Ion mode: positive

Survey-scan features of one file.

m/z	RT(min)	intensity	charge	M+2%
573.162	3.29	5.7e1	-	-
1034.147	3.29	4.7e1	-	-
1596.177	3.29	4.7e1	-	-
1593.209	3.29	4.3e1	-	-
801.140	3.30	1.7e2	-	-
745.223	3.30	1.5e2	-	-
255.111	3.30	1.2e2	-	-
721.187	3.30	1.2e2	-	-
1411.259	3.30	8.1e1	-	-
723.180	3.30	7.9e1	-	-
1036.151	3.30	7.4e1	1	-
170.099	3.30	6.5e1	-	-
827.312	3.30	6.3e1	-	-
960.186	3.30	6.0e1	-	-
414.654	3.30	5.7e1	-	-
615.278	3.30	4.5e1	-	-
805.138	3.30	3.9e1	-	-
754.104	3.30	3.8e1	-	-
154.121	3.30	3.5e1	-	-
543.218	3.31	1.6e2	-	-
576.215	3.31	1.5e2	-	-
136.112	3.31	1.2e2	-	-
559.131	3.31	1.2e2	-	-
1491.217	3.31	1.1e2	1	88
942.184	3.31	9.3e1	-	-
396.147	3.31	9.1e1	-	-
800.135	3.31	6.1e1	-	-
749.163	3.31	4.6e1	-	-
1167.057	3.31	3.5e1	-	-
514.079	3.32	1.5e2	-	-
712.092	3.32	1.1e2	-	-
676.131	3.32	1.0e2	-	-
190.051	3.32	8.0e1	-	-
756.093	3.32	8.0e1	1	60
186.119	3.32	7.4e1	-	-
352.085	3.32	7.4e1	-	-
753.091	3.32	6.5e1	-	-
678.127	3.32	5.8e1	-	-
511.070	3.32	5.7e1	-	-
375.982	3.32	5.4e1	-	-
1368.187	3.32	4.6e1	-	-
918.149	3.33	1.4e2	1	64
873.092	3.33	7.2e1	-	-
367.095	3.33	6.9e1	-	-
449.067	3.33	5.8e1	-	-
737.212	3.33	4.5e1	-	-
996.100	3.33	4.1e1	-	-
717.041	3.33	3.9e1	-	-
711.049	3.33	3.6e1	-	-
502.987	3.33	1.2e2	-	-
209.058	3.33	1.0e2	-	-
667.041	3.33	8.0e1	-	-
239.048	3.33	7.2e1	-	-
189.048	3.33	5.3e1	-	-
508.985	3.34	1.1e2	-	-
546.017	3.34	7.3e1	-	-
351.100	3.34	5.7e1	-	-
717.025	3.34	4.8e1	-	-
669.038	3.34	4.2e1	-	-
177.052	3.34	3.6e1	-	-
422.024	3.35	9.8e1	-	-
425.032	3.35	6.8e1	-	-
852.115	3.35	6.1e1	-	-
877.118	3.35	4.5e1	-	-
553.033	3.36	9.4e1	-	-
922.186	3.36	8.0e1	-	-
807.080	3.36	6.6e1	-	-
354.008	3.36	5.1e1	-	-
297.079	3.36	3.7e1	-	-
193.086	3.37	8.9e1	-	-
161.061	3.37	5.4e1	-	-
297.085	3.39	3.5e1	-	-
235.075	3.39	9.0e1	-	-
111.018	3.43	7.6e1	-	-
399.164	3.45	6.7e1	-	-
182.963	3.45	6.0e1	-	-
178.990	3.45	4.3e1	-	-
184.985	3.45	1.6e2	-	-
113.965	3.46	1.1e2	-	-
101.966	3.46	8.6e1	-	-
130.967	3.46	5.1e1	-	-
186.970	3.47	1.3e2	-	-
138.980	3.47	1.1e2	-	-
140.952	3.47	7.2e1	-	-
457.108	3.47	6.5e1	-	-
193.049	3.48	1.2e2	-	-
355.098	3.48	5.5e1	-	-
146.061	3.48	3.8e1	-	-
147.938	3.49	6.7e1	-	-
669.081	3.49	6.5e1	-	-
813.142	3.50	1.5e2	1	68
667.083	3.50	1.3e2	-	-
548.044	3.50	6.4e1	-	-
859.140	3.50	5.0e1	-	-
114.960	3.51	5.4e1	-	-
149.933	3.51	5.3e1	-	-
142.991	3.51	4.6e1	-	-
339.110	3.52	1.6e2	-	-
821.152	3.52	4.8e1	-	-
147.045	3.53	7.9e1	-	-
